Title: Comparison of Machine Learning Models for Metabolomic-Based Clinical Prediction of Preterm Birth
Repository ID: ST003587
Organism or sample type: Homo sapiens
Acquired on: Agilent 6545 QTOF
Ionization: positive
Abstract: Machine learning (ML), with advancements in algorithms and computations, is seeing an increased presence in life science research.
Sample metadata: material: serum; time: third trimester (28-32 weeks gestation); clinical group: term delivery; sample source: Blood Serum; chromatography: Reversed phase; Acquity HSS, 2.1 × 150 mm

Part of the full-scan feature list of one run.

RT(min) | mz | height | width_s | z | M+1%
1.01 | 142.086 | 5.2e2 | 7 | - | -
1.01 | 247.078 | 4.9e2 | 6 | - | -
1.01 | 242.113 | 4.7e2 | 5 | - | -
1.01 | 245.149 | 3.9e2 | 3 | - | -
1.01 | 172.133 | 3.5e2 | 4 | - | -
1.02 | 187.110 | 6.7e2 | 7 | - | -
1.02 | 173.042 | 3.5e2 | 6 | - | -
1.02 | 156.037 | 1.0e3 | 6 | - | -
1.02 | 188.128 | 7.4e2 | 7 | - | -
1.02 | 162.076 | 4.1e2 | 4 | - | -
1.02 | 194.118 | 3.4e2 | 8 | - | -
1.03 | 134.027 | 7.2e2 | 7 | - | -
1.03 | 186.149 | 6.9e2 | 4 | - | -
1.03 | 190.108 | 1.0e3 | 7 | - | -
1.03 | 248.080 | 5.1e2 | 9 | - | -
1.05 | 213.122 | 4.4e2 | 3 | - | -
1.05 | 234.097 | 2.6e2 | 2 | - | -
1.05 | 219.103 | 5.7e2 | 8 | - | -
1.05 | 184.117 | 5.4e2 | 5 | - | -
1.06 | 133.926 | 6.6e2 | 10 | - | -
1.06 | 136.061 | 3.3e2 | 4 | - | -
1.07 | 98.984 | 5.8e2 | 14 | - | -
1.08 | 140.032 | 1.1e3 | 7 | - | -
1.08 | 202.060 | 3.2e2 | 4 | - | -
1.08 | 182.951 | 1.1e3 | 11 | - | -
1.08 | 166.978 | 5.3e2 | 8 | - | -
1.08 | 88.018 | 3.6e2 | 3 | - | -
1.08 | 90.903 | 3.1e2 | 5 | - | -
1.09 | 223.049 | 1.2e3 | 9 | - | -
1.09 | 260.028 | 5.9e2 | 8 | - | -
1.09 | 100.076 | 5.6e2 | 8 | - | -
1.09 | 184.949 | 5.9e2 | 10 | - | -
1.10 | 202.108 | 1.1e3 | 4 | - | -
1.10 | 85.498 | 8.3e2 | 8 | - | -
1.10 | 149.046 | 7.3e2 | 9 | - | -
1.10 | 112.991 | 1.0e3 | 7 | - | -
1.10 | 172.956 | 9.8e2 | 10 | - | -
1.10 | 224.937 | 4.9e2 | 7 | - | -
1.10 | 174.953 | 3.3e2 | 5 | - | -
1.11 | 120.014 | 5.3e2 | 11 | - | -
